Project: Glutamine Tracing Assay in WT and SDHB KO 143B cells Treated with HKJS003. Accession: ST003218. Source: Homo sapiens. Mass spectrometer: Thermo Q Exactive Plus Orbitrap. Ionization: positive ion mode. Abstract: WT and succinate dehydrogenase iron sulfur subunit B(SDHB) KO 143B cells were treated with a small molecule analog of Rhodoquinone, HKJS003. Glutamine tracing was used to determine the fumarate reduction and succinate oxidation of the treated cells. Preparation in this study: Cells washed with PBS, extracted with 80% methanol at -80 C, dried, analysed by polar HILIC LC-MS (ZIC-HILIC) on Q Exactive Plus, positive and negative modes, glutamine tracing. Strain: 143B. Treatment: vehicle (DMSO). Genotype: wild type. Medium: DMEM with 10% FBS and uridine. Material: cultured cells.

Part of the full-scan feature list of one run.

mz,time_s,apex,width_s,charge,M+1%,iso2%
432.281,179,3.9e4,114,-,-,-
147.055,179,3.5e4,13,-,-,-
181.134,179,3.4e4,16,-,-,-
180.113,179,3.3e4,19,-,-,-
172.112,179,3.1e4,28,-,-,-
222.112,179,2.9e4,22,-,-,-
170.154,179,2.8e4,23,-,-,-
206.139,180,1.2e5,22,-,-,-
283.122,180,8.7e4,36,-,-,-
178.131,180,4.5e4,32,-,-,-
150.027,180,2.9e4,12,-,-,-
161.071,181,1.5e5,13,-,-,-
264.125,181,4.7e4,158,-,-,-
165.102,181,4.3e4,19,-,-,-
202.144,181,4.2e4,45,-,-,-
246.152,181,3.4e4,36,-,-,-
180.150,181,3.1e4,19,-,-,-
171.186,183,7.0e4,42,-,-,-
163.123,183,3.7e4,28,-,-,-
133.105,183,3.1e4,39,-,-,-
761.221,184,4.5e4,101,-,-,-
339.264,184,3.0e4,30,-,-,-
313.366,184,2.8e4,7,-,-,-
299.094,186,2.5e5,22,-,-,-
301.088,186,1.1e5,20,-,-,-
284.331,186,7.0e4,45,-,-,-
302.085,186,4.2e4,14,-,-,-
509.185,186,3.9e4,9,-,-,-
130.166,186,3.7e4,17,-,-,-
260.186,186,3.6e4,25,-,-,-
186.004,186,3.2e4,29,-,-,-
112.095,187,3.9e4,39,-,-,-
125.096,187,3.2e4,32,-,-,-
613.183,187,3.2e4,30,-,-,-
177.139,187,3.2e4,17,-,-,-
116.082,187,3.1e4,12,-,-,-
192.069,189,5.3e4,26,-,-,-
119.086,189,5.0e4,19,-,-,-
182.118,189,3.6e4,17,-,-,-
314.269,189,2.7e4,14,-,-,-
178.109,189,2.7e4,16,-,-,-
218.081,190,9.9e4,29,-,-,-
304.300,190,7.5e4,32,-,-,-
236.165,190,3.9e4,45,-,-,-
104.037,190,3.4e4,32,-,-,-
184.108,190,2.9e4,12,-,-,-
546.400,190,2.8e4,13,-,-,-
439.383,192,4.0e4,84,-,-,-
216.160,192,3.5e4,33,-,-,-
244.263,192,2.8e4,14,-,-,-
202.108,193,3.7e4,70,-,-,-
187.108,193,3.6e4,48,-,-,-
169.109,193,3.2e4,19,-,-,-
120.048,194,7.8e4,12,-,-,-
263.133,194,5.8e4,184,-,-,-
241.216,194,4.0e4,16,-,-,-
246.152,194,3.7e4,33,-,-,-
182.093,194,3.3e4,16,-,-,-
146.060,196,2.0e5,13,-,-,-
213.123,196,5.2e4,93,-,-,-
118.091,196,4.7e4,45,-,-,-
272.186,196,3.4e4,14,-,-,-
180.150,196,3.4e4,12,-,-,-
244.191,196,3.0e4,9,-,-,-
198.113,197,3.4e4,7,-,-,-
225.185,197,2.8e4,17,-,-,-
355.063,199,1.0e5,14,-,-,-
237.135,199,9.5e4,17,-,-,-
164.082,199,6.9e4,13,-,-,-
127.050,199,4.6e4,17,-,-,-
139.076,199,3.7e4,19,-,-,-
385.178,199,3.5e4,12,-,-,-
351.330,199,3.0e4,22,-,-,-
210.113,199,2.9e4,32,-,-,-
124.053,200,8.6e4,10,-,-,-
119.061,200,6.1e4,13,-,-,-
127.123,200,4.0e4,14,-,-,-
483.409,200,3.1e4,10,-,-,-
139.098,202,1.5e5,17,-,-,-
97.040,202,1.4e5,13,-,-,-
457.129,202,1.0e5,39,-,-,-
235.119,202,5.7e4,22,-,-,-
237.185,202,4.5e4,103,-,-,-
122.060,202,3.1e4,23,-,-,-
132.081,203,5.9e4,100,-,-,-
708.512,203,4.7e4,127,-,-,-
160.097,203,4.3e4,26,-,-,-
141.051,203,3.2e4,14,-,-,-
133.064,205,4.0e4,49,-,-,-
398.174,205,3.0e4,25,-,-,-
261.121,205,2.8e4,22,-,-,-
153.139,205,2.7e4,16,-,-,-
192.102,205,2.7e4,13,-,-,-
168.090,206,1.5e5,14,-,-,-
148.043,206,1.5e5,19,-,-,-
205.017,206,5.1e4,152,-,-,-
405.200,206,3.8e4,33,-,-,-
107.086,206,3.5e4,20,-,-,-
216.160,206,3.0e4,20,-,-,-
130.154,208,8.8e4,30,-,-,-
230.175,208,4.3e4,58,-,-,-
153.066,208,4.0e4,32,-,-,-
116.082,208,3.7e4,19,-,-,-
168.069,208,3.4e4,7,-,-,-
198.124,208,3.4e4,27,-,-,-
182.129,208,3.0e4,12,-,-,-
211.133,208,3.0e4,10,-,-,-
170.093,209,1.5e5,23,-,-,-
196.133,209,8.4e4,49,-,-,-
478.108,209,7.7e4,29,-,-,-
119.049,209,5.7e4,78,-,-,-
179.120,209,5.2e4,35,-,-,-
176.038,209,4.2e4,16,-,-,-
208.133,209,3.9e4,29,-,-,-
163.076,209,3.6e4,23,-,-,-
129.139,209,3.4e4,9,-,-,-
832.240,209,3.2e4,13,-,-,-
91.055,210,2.5e5,90,-,-,-
215.158,210,4.0e4,103,-,-,-
182.093,210,3.5e4,9,-,-,-
527.435,210,3.2e4,20,-,-,-
458.122,212,5.4e4,22,-,-,-
151.035,212,3.8e4,20,-,-,-
155.093,212,3.4e4,52,-,-,-
265.092,212,2.8e4,9,-,-,-
137.096,212,2.7e4,12,-,-,-
171.117,212,2.4e4,9,-,-,-
178.115,213,9.1e4,29,-,-,-
74.095,213,6.9e4,42,-,-,-
188.092,213,4.3e4,16,-,-,-
166.134,213,3.9e4,26,-,-,-
130.155,215,8.0e4,38,-,-,-
264.100,215,7.6e4,17,-,-,-
94.046,215,5.4e4,17,-,-,-
114.055,215,3.9e4,9,-,-,-
204.087,215,2.8e4,14,-,-,-
205.086,215,2.8e4,19,-,-,-
176.107,215,2.5e4,12,-,-,-
508.343,215,2.4e4,7,-,-,-
688.200,216,5.5e4,88,-,-,-
324.217,216,4.3e4,116,-,-,-
186.004,216,4.0e4,17,-,-,-
180.130,218,7.6e4,49,-,-,-
178.131,218,6.5e4,42,-,-,-
212.033,218,4.5e4,6,-,-,-
160.043,218,3.7e4,20,-,-,-
533.443,218,3.7e4,22,-,-,-
127.050,218,3.5e4,7,-,-,-
180.113,218,3.2e4,16,-,-,-
180.150,218,3.0e4,12,-,-,-
261.121,218,3.0e4,13,-,-,-
150.027,218,2.6e4,10,-,-,-
183.138,218,2.5e4,12,-,-,-
119.085,219,5.1e4,52,-,-,-
590.427,219,3.4e4,17,-,-,-
120.091,221,2.9e4,19,-,-,-
252.109,222,4.7e4,30,-,-,-
222.112,222,4.0e4,19,-,-,-
208.133,222,3.5e4,7,-,-,-
197.154,222,3.1e4,29,-,-,-
236.165,223,3.4e4,25,-,-,-
182.118,223,3.2e4,30,-,-,-
178.110,223,2.7e4,7,-,-,-
139.050,225,3.4e5,20,-,-,-
222.149,225,3.1e4,13,-,-,-
244.154,226,1.2e5,28,-,-,-
152.118,226,4.9e4,140,-,-,-
201.124,226,3.5e4,36,-,-,-
108.058,226,3.4e4,26,-,-,-
265.109,228,4.8e4,17,-,-,-
762.593,228,3.6e4,10,-,-,-
149.096,228,2.6e4,23,-,-,-
120.056,229,7.6e4,19,-,-,-
105.111,229,5.7e4,28,-,-,-
153.077,229,4.0e4,39,-,-,-
163.123,229,3.7e4,30,-,-,-
833.241,229,3.3e4,19,-,-,-
124.040,231,7.5e4,23,-,-,-
383.218,231,4.2e4,23,-,-,-
515.413,231,3.7e4,17,-,-,-
113.083,231,3.4e4,23,-,-,-
147.055,231,3.4e4,22,-,-,-
343.132,231,2.5e4,10,-,-,-
124.076,232,2.8e5,17,-,-,-
196.078,232,2.0e5,13,-,-,-
274.055,232,7.1e4,14,-,-,-
106.066,232,5.8e4,20,-,-,-
195.081,232,5.3e4,12,-,-,-
468.390,232,4.9e4,139,-,-,-
133.086,232,4.7e4,30,-,-,-
163.076,232,4.1e4,42,-,-,-
133.105,232,3.9e4,14,-,-,-
158.137,232,3.4e4,7,-,-,-
200.128,232,3.3e4,39,-,-,-
186.222,232,2.4e4,17,-,-,-
139.076,232,2.3e4,12,-,-,-
171.078,234,1.5e5,12,-,-,-
94.046,234,5.8e4,66,-,-,-
159.100,234,4.4e4,120,-,-,-
538.389,234,4.2e4,43,-,-,-
188.111,234,3.9e4,98,-,-,-
135.081,234,3.7e4,112,-,-,-
371.163,235,5.5e4,113,-,-,-
87.045,235,3.2e4,12,-,-,-
154.061,235,3.1e4,26,-,-,-
144.928,236,1.4e5,112,-,-,-
118.091,236,4.4e4,23,-,-,-
209.013,236,4.2e4,100,-,-,-
246.152,236,3.4e4,6,-,-,-
229.155,238,6.4e4,33,-,-,-
212.033,238,4.3e4,17,-,-,-
280.163,238,4.2e4,54,-,-,-
138.055,238,4.0e4,103,-,-,-
172.146,238,3.8e4,56,-,-,-
140.069,238,2.9e4,12,-,-,-
192.102,238,2.5e4,13,-,-,-
128.954,239,3.6e5,119,-,-,-
130.123,239,2.1e5,9,-,-,-
120.102,239,1.3e5,10,-,-,-
167.154,239,1.1e5,6,-,-,-
130.154,239,9.4e4,45,-,-,-
198.149,239,6.9e4,16,-,-,-
91.095,239,5.5e4,30,-,-,-
146.118,239,5.4e4,13,-,-,-
206.118,239,5.4e4,71,-,-,-
130.166,239,5.0e4,45,-,-,-
148.087,239,4.8e4,17,-,-,-
127.123,239,4.8e4,33,-,-,-
236.060,239,4.8e4,126,-,-,-
232.170,239,4.7e4,30,-,-,-
153.114,239,3.8e4,20,-,-,-
186.004,239,3.1e4,12,-,-,-
198.113,239,2.9e4,19,-,-,-
162.055,241,9.8e4,12,-,-,-
122.060,241,4.1e4,42,-,-,-
177.139,241,2.8e4,14,-,-,-
150.113,242,2.9e5,22,-,-,-
151.062,242,8.5e4,20,-,-,-
261.121,242,4.0e4,19,-,-,-
78.956,242,3.3e4,39,-,-,-
283.104,242,3.3e4,12,-,-,-
171.157,242,3.0e4,29,-,-,-
240.142,244,4.9e4,49,-,-,-
133.064,244,4.3e4,39,-,-,-
124.112,244,3.8e4,36,-,-,-
179.093,244,2.7e4,25,-,-,-
167.082,245,6.9e4,55,-,-,-
230.248,245,4.3e4,28,-,-,-
200.201,245,3.4e4,48,-,-,-
149.096,245,2.9e4,20,-,-,-
85.040,245,2.6e4,10,-,-,-
156.999,247,8.2e4,13,-,-,-
236.168,247,6.3e4,20,-,-,-
113.035,247,5.6e4,16,-,-,-
385.178,247,3.9e4,46,-,-,-
483.409,247,3.5e4,43,-,-,-
181.097,247,2.7e4,15,-,-,-
107.967,248,5.1e4,112,-,-,-
189.123,248,4.3e4,32,-,-,-
123.117,249,3.8e4,32,-,-,-
172.043,249,3.5e4,17,-,-,-
246.152,249,3.3e4,12,-,-,-
173.137,249,3.2e4,13,-,-,-
180.067,249,2.9e4,7,-,-,-
84.064,251,2.8e4,12,-,-,-
165.102,252,4.3e4,81,-,-,-
319.284,252,3.8e4,35,-,-,-
269.161,254,5.7e4,29,-,-,-
271.095,254,3.4e4,9,-,-,-
332.331,254,3.4e4,20,-,-,-
515.413,254,3.0e4,19,-,-,-
137.046,255,1.3e5,16,-,-,-
269.101,255,8.9e4,17,-,-,-
197.129,255,5.8e4,38,-,-,-
263.082,255,4.1e4,33,-,-,-
141.051,255,3.7e4,23,-,-,-
212.033,255,3.6e4,12,-,-,-
228.196,255,3.3e4,17,-,-,-
107.071,255,2.7e4,16,-,-,-
251.077,257,1.0e5,15,-,-,-
130.155,257,8.2e4,43,-,-,-
369.429,257,3.1e4,10,-,-,-
180.102,258,5.2e4,80,-,-,-
140.069,258,3.3e4,9,-,-,-
118.091,260,4.6e4,17,-,-,-
132.081,260,3.6e4,17,-,-,-
273.059,260,3.4e4,9,-,-,-
201.160,260,2.4e4,10,-,-,-
395.357,260,2.3e4,12,-,-,-
134.027,261,8.0e4,17,-,-,-
219.134,261,4.3e4,25,-,-,-
257.113,261,3.8e4,10,-,-,-
130.166,261,3.3e4,12,-,-,-
115.095,261,3.1e4,32,-,-,-
244.098,263,1.8e5,20,-,-,-
267.174,263,1.2e5,22,-,-,-
163.098,263,5.2e4,9,-,-,-
198.017,263,4.3e4,84,-,-,-
108.057,263,3.9e4,32,-,-,-
153.066,263,3.1e4,30,-,-,-
178.036,263,2.9e4,23,-,-,-
127.050,263,2.9e4,20,-,-,-
140.071,264,6.0e4,14,-,-,-
230.175,264,4.5e4,49,-,-,-
314.269,264,3.6e4,29,-,-,-
187.108,264,3.3e4,16,-,-,-
258.108,265,3.7e4,9,-,-,-
186.185,265,3.0e4,20,-,-,-
130.154,267,7.2e4,32,-,-,-
372.244,267,7.0e4,45,-,-,-
346.074,267,5.8e4,26,-,-,-
176.038,267,4.7e4,16,-,-,-
202.144,267,3.8e4,22,-,-,-
172.112,267,3.0e4,32,-,-,-
258.074,268,2.4e5,27,-,-,-
461.211,268,1.2e5,14,-,-,-
260.072,268,6.7e4,23,-,-,-
132.066,268,5.3e4,30,-,-,-
304.074,268,4.9e4,19,-,-,-
688.200,268,4.4e4,38,-,-,-
81.070,268,4.3e4,82,-,-,-
112.095,268,3.8e4,14,-,-,-
101.060,268,3.6e4,13,-,-,-
154.134,268,3.5e4,7,-,-,-
220.102,270,6.7e4,23,-,-,-
220.094,270,5.5e4,16,-,-,-
223.169,270,5.2e4,140,-,-,-
124.112,270,3.9e4,17,-,-,-
236.165,270,3.9e4,26,-,-,-
90.056,271,3.1e5,24,-,-,-
97.992,271,5.9e4,33,-,-,-
91.095,271,4.9e4,17,-,-,-
475.170,271,4.6e4,22,-,-,-
492.272,271,4.1e4,10,-,-,-
101.116,271,4.0e4,149,-,-,-
305.125,271,3.7e4,20,-,-,-
264.082,273,3.6e5,23,1,11,-
280.056,273,9.3e4,22,-,-,-
483.193,273,8.7e4,19,-,-,-
505.175,273,8.0e4,13,-,-,-
174.113,273,7.8e4,39,-,-,-
151.087,273,6.6e4,182,-,-,-
283.114,273,5.5e4,17,-,-,-
139.053,273,4.7e4,13,-,-,-
241.216,273,4.4e4,78,-,-,-
365.207,273,4.4e4,81,-,-,-
286.064,273,4.1e4,19,-,-,-
190.032,273,3.7e4,72,-,-,-
216.160,273,3.2e4,38,-,-,-
137.059,274,1.9e5,16,-,-,-
221.116,274,1.4e5,22,-,-,-
246.114,274,1.3e5,16,-,-,-
143.154,274,1.1e5,26,-,-,-
324.092,274,1.0e5,29,-,-,-
369.150,274,8.9e4,16,-,-,-
138.055,274,6.9e4,43,-,-,-
160.097,274,6.1e4,47,-,-,-
74.095,274,6.0e4,19,-,-,-
185.129,274,5.4e4,135,-,-,-
144.175,274,5.3e4,58,-,-,-
116.035,274,4.8e4,10,-,-,-
261.121,274,4.8e4,17,-,-,-
453.188,274,4.5e4,14,-,-,-
265.176,274,4.0e4,16,-,-,-
148.087,274,3.6e4,17,-,-,-
193.097,276,1.9e5,14,-,-,-
220.133,276,1.3e5,24,-,-,-
209.104,276,1.1e5,22,-,-,-
98.024,276,5.7e4,22,-,-,-
163.112,276,4.7e4,151,-,-,-
155.107,276,4.3e4,40,-,-,-
107.086,276,4.2e4,6,-,-,-
761.221,276,4.2e4,19,-,-,-
197.154,276,3.7e4,42,-,-,-
255.232,276,3.7e4,16,-,-,-
538.390,276,3.5e4,12,-,-,-
200.128,276,3.2e4,20,-,-,-
220.127,277,2.3e5,20,-,-,-
290.124,277,4.7e4,14,-,-,-
183.113,277,3.9e4,16,-,-,-
198.185,277,3.3e4,12,-,-,-
165.114,278,5.7e4,30,-,-,-
227.201,278,5.3e4,152,-,-,-
221.074,278,5.1e4,136,-,-,-
349.059,278,3.7e4,10,-,-,-
115.087,280,1.9e5,17,-,-,-
180.077,280,7.9e4,23,-,-,-
118.091,280,5.4e4,12,-,-,-
106.087,280,5.0e4,135,-,-,-
388.254,280,4.7e4,129,-,-,-
309.127,280,4.7e4,20,-,-,-
215.158,280,4.0e4,14,-,-,-
168.123,280,4.0e4,46,-,-,-
324.217,280,3.9e4,13,-,-,-
708.512,280,3.6e4,9,-,-,-
138.066,281,1.0e5,27,-,-,-
355.159,281,5.1e4,9,-,-,-
333.177,283,6.3e4,9,-,-,-
220.144,283,5.8e4,20,-,-,-
126.078,283,5.0e4,13,-,-,-
